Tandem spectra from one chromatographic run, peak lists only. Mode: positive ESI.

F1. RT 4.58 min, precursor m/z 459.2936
459.293 999

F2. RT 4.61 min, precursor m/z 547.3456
547.346 999
545.366 67
175.115 41
151.037 68
137.059 65

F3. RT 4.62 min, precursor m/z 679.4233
679.423 999
528.197 66
493.165 58
364.133 122
363.123 70
356.129 86
354.109 64
353.101 285
339.124 95
329.139 68
326.116 139
297.113 56
293.080 103
260.104 55
221.117 61
205.086 94
203.107 135
159.049 58
151.078 105
151.041 401
137.060 265

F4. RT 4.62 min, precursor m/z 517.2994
517.300 932
460.304 71
363.160 69
339.124 73
195.003 67
184.074 999
151.040 49
104.108 227

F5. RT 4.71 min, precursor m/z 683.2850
683.279 51
355.113 55
354.110 57
353.103 511
340.099 44
325.100 44
323.081 53
322.079 330
321.077 999
311.165 83
294.086 43
293.079 44
233.082 43
205.121 76
189.127 57
175.112 85
165.091 57
151.076 69
151.039 222
149.061 47
137.062 46
135.045 57

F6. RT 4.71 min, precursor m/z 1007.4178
1007.418 71
885.389 49
501.191 65
484.189 152
483.179 480
365.133 56
349.145 81
347.132 62
341.174 82
323.126 63
309.115 47
297.116 57
259.097 68
207.134 46
206.123 53
205.122 142
175.114 60
165.092 48
151.075 53
151.039 999
138.060 54
137.062 275

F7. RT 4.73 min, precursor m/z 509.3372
509.338 110
385.258 264
384.254 999
383.247 44
328.191 98
126.092 40

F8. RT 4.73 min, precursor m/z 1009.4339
1009.429 67
991.417 41
484.180 148
483.181 416
377.140 77
363.155 42
359.129 51
349.143 61
347.132 48
341.175 67
337.144 46
299.131 48
297.121 66
259.096 62
217.120 45
213.089 55
205.120 117
191.073 51
175.111 46
152.041 79
151.039 999
137.058 183

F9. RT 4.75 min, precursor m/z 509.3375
509.336 108
385.258 282
384.254 999
383.246 58
328.193 85

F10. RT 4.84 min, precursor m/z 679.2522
679.244 77
677.242 67
527.212 68
375.163 50
364.130 43
327.152 61
326.148 173
325.144 999
321.114 42
311.123 52
310.121 129
307.125 61
307.099 43
294.119 45
293.122 73
202.100 59
151.040 206

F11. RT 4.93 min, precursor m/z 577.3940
577.391 999
417.766 42
137.059 37
133.066 88

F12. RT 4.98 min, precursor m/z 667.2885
667.290 254
622.024 258
341.175 293
340.126 101
339.124 371
327.120 183
326.116 529
307.098 153
219.139 132
217.124 174
205.122 236
204.114 200
203.107 578
191.105 161
187.112 107
173.097 150
171.082 159
159.081 671
151.076 999
151.039 417
137.060 547
135.045 449

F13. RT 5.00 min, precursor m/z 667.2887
667.286 128
665.272 90
622.027 274
473.159 200
341.174 98
340.125 140
339.121 359
327.122 112
326.117 180
217.124 107
205.122 137
204.115 82
203.107 186
177.090 115
173.097 76
165.091 283
159.082 265
151.075 361
151.041 242
138.065 80
137.060 999
135.044 166

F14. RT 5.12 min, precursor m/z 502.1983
502.199 549
472.185 51
374.181 101
365.131 44
340.133 68
339.124 48
285.024 61
220.177 120
219.175 999
156.012 209
151.077 51
151.038 69
108.045 48

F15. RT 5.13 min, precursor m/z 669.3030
669.303 461
667.733 210
667.400 234
667.291 170
623.031 129
622.025 274
339.125 160
328.119 118
327.121 292
326.114 999
312.165 130
311.162 327
283.170 130
205.123 357
189.128 421
175.113 341
165.090 188
151.076 449
151.041 288
137.060 230
135.045 302
133.065 132

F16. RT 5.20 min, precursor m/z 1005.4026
1005.398 144
665.232 60
500.177 111
499.174 340
497.160 51
459.140 51
375.130 81
353.142 67
351.130 75
341.173 50
339.118 58
338.144 136
337.146 228
325.146 95
325.113 120
297.112 75
260.098 50
206.122 61
205.127 125
152.041 84
151.040 999
137.060 172

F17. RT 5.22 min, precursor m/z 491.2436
299.128 123
267.100 48
205.120 95
191.106 62
189.091 232
175.076 151
173.098 51
165.094 84
163.074 123
159.080 47
151.076 75
138.063 120
137.060 999
131.051 52

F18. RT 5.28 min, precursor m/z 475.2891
475.287 999
473.345 67
433.258 45
431.217 82
415.216 60
414.226 47
413.214 104
411.179 45
395.174 50
363.178 53
228.203 75
227.202 188
89.060 50

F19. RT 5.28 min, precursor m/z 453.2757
453.274 999
433.256 148
415.251 74
227.202 217

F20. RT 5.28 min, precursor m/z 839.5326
839.533 999
421.269 9
228.209 6
227.205 9

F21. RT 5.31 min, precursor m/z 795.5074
795.506 999
793.565 6
792.552 14
452.276 18
451.274 21
435.270 5
434.265 14
433.261 27
421.273 12
416.258 9
415.251 28
359.295 6
227.201 7

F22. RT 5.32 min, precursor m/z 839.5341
839.533 999
622.040 36
422.271 21
421.267 33
227.204 24
151.040 21

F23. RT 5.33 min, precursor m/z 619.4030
619.403 999
558.016 76
541.010 18
540.007 231
477.989 88
475.994 51
457.984 14
455.989 39
415.973 27
413.977 28
393.972 42
351.960 18
331.955 22
289.943 12
125.993 11

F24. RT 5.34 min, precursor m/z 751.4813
751.481 999
359.293 22
89.060 15

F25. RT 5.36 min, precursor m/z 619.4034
619.403 999
558.016 277
541.008 65
540.006 890
477.990 339
475.994 172
457.982 51
455.987 134
415.973 128
413.977 100
395.967 40
393.971 171
353.957 45
351.960 68
331.954 100
290.927 36
289.944 48
269.938 42

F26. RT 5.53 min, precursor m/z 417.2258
417.222 999
375.241 220
357.229 471
355.196 282
339.224 559
335.176 212
321.217 288
277.069 842
257.082 204
155.067 248
133.065 534
129.052 348

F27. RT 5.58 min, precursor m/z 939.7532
641.489 102
640.492 399
639.488 999
375.242 177
358.237 86
357.233 336
345.240 98
339.222 239
323.254 122

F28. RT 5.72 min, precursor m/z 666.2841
663.426 58
622.027 54
341.136 218
340.131 999
339.123 139
327.160 103
203.107 120
151.076 95
137.059 70

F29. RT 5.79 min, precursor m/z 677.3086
677.309 637
352.160 220
351.157 999
350.145 174
349.142 543
213.089 120
159.042 401

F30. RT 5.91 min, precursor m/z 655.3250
464.213 53
463.216 79
271.099 42
207.101 148
206.126 158
205.123 999
204.115 50
192.113 68
191.109 76
176.077 50
175.113 46
175.075 191
174.095 53
173.097 225
160.085 47
159.082 121
153.055 112
151.077 83
138.063 126
137.060 953
133.066 41
94.045 42

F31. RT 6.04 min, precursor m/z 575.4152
575.413 999
572.030 28
413.381 102
215.128 31
161.132 32

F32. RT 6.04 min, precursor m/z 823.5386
823.539 999

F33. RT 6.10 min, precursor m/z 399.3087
399.309 999
393.976 28
373.962 46
326.091 37
311.296 73
149.988 34
131.976 34
119.958 29
117.961 212
116.972 30
115.963 223
72.940 28

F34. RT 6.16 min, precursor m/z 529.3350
529.334 999
472.320 52
471.338 48
319.137 242

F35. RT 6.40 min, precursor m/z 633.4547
633.454 999
631.452 28
630.431 37
617.336 27
353.272 45

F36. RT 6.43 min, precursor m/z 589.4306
589.429 999
558.026 73
455.985 36
393.974 27
353.268 25
166.093 26
158.962 28
142.936 39

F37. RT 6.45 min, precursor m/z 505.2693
503.376 75
502.381 340
162.068 72
138.051 214
137.057 136
136.054 999
124.112 198
123.118 94

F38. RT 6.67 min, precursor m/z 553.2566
553.255 999
551.636 127
550.632 183
420.187 38
419.185 56
142.938 87

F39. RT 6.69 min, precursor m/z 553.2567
553.258 999
551.636 73
550.631 302
419.182 112
298.351 24
184.891 33
142.938 168

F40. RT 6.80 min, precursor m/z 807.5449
807.544 999
805.515 15
747.219 21
729.199 32
727.204 20
660.291 22
659.288 51
552.534 15
283.267 17
147.117 18

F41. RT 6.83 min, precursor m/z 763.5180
763.517 999
760.992 13
760.488 17
740.279 17
739.271 25
722.228 11
721.259 15
628.022 11
184.075 18
125.077 10
124.088 17

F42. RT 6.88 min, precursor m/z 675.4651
675.466 999
637.306 12
581.242 16
195.920 7
189.168 6

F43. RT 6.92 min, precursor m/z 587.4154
587.414 999
585.321 15
559.018 16
558.013 134
475.992 23
455.991 15
413.989 14
393.969 13
331.209 14

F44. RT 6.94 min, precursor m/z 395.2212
331.177 292
313.167 671
311.168 275
199.026 470
199.002 347
189.008 516
187.006 347
185.011 769
184.986 473
181.053 296
177.006 278
176.986 390
174.992 999
173.012 869
172.992 304
170.997 517
158.995 993
157.015 272
156.980 322
143.001 331
130.999 295
116.975 356

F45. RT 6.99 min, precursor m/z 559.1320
559.131 999
557.454 35
357.067 82
302.215 40
301.212 80
301.071 32
285.016 34
283.055 33
226.951 29
225.063 31
224.062 30
223.063 76

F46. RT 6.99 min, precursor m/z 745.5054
745.507 999
742.620 28
742.579 21
465.277 19
464.275 26
284.811 21
184.074 20

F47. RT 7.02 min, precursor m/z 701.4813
701.481 999
306.278 63
184.888 23
184.073 31

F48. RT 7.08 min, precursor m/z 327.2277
327.228 999
284.293 65
248.248 68
164.153 43
163.148 44
150.135 53
136.123 54
135.119 117
126.101 34
123.119 34
122.105 97
121.101 127
109.101 51
108.091 43
97.101 54
97.064 41
83.087 44
81.071 67
69.072 43

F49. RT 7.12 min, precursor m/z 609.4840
357.279 76
330.303 72
328.229 178
327.228 999
283.267 106

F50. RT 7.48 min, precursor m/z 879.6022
879.600 999
877.578 80
312.304 21

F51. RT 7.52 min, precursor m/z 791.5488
791.548 999
536.502 10

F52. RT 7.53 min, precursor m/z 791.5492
791.549 999
184.074 10
155.015 8

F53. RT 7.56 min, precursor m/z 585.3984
585.397 999
558.017 78
527.391 31
475.994 21
455.998 17
393.976 19
329.958 17
320.148 33
319.138 121
299.140 43
184.888 27
133.101 14

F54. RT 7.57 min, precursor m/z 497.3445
497.347 999
494.570 165
284.814 55
184.889 96

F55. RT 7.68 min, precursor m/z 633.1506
633.151 999
631.512 15
631.457 16
373.096 20
371.167 14
362.027 17
358.075 30
357.068 77
356.065 31
355.071 38
341.025 13
329.244 20
301.060 22
300.067 18
287.012 42
283.051 13
266.995 17
225.062 20
224.066 13
223.061 31
149.045 13
73.049 22

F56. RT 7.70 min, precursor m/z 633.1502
633.148 999
358.069 52
357.069 73
356.072 44
355.066 51
224.071 70
223.064 64
195.100 43

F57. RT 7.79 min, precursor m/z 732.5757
729.603 60
729.498 47
728.998 104
688.450 57
416.305 85
415.305 426
414.302 999
339.269 167
337.259 55
321.255 72
306.204 53
284.816 43
243.212 57
243.175 48
215.181 140
213.134 44
202.171 64
201.164 97
184.075 328
158.082 78
149.135 59
140.068 45

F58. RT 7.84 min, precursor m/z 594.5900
594.596 60
576.569 70
328.340 46
327.339 252
312.321 45
311.315 272
310.312 999
309.327 195
282.280 79
265.274 50
264.270 352
254.249 103
237.240 133
236.238 587
142.939 138
121.100 48

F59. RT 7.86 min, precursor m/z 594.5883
594.586 52
338.339 43
327.338 314
312.319 46
311.310 122
310.312 999
309.330 165
292.304 56
282.278 45
265.272 102
264.269 271
254.247 123
237.241 60
236.238 424
224.237 42
142.941 101

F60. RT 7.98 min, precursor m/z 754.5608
754.557 999
736.545 35
679.538 18
617.507 22
455.296 15
454.293 31
323.258 13
184.077 20
125.003 11

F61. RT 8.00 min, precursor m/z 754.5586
754.559 999
752.533 34
751.501 42
685.437 72
455.293 47
184.074 48
100.040 37

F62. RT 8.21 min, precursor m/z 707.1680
707.169 999
704.614 43
536.543 24
535.525 17
534.527 66
431.084 20
373.095 19
361.033 22
358.069 32
357.070 61
356.071 27
355.070 39
341.016 20
307.283 25
306.282 19
301.062 22
299.065 28
282.051 18
281.050 17
225.063 18
223.065 32
184.072 18

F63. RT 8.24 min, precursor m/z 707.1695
707.169 999
704.615 35
536.539 23
535.526 15
534.522 31
432.086 17
431.090 21
373.101 14
361.026 22
360.030 15
359.032 17
357.069 51
356.075 42
355.072 28
343.016 24
307.283 17
300.069 20
285.009 15
283.049 17
225.060 21
224.068 21
223.065 21
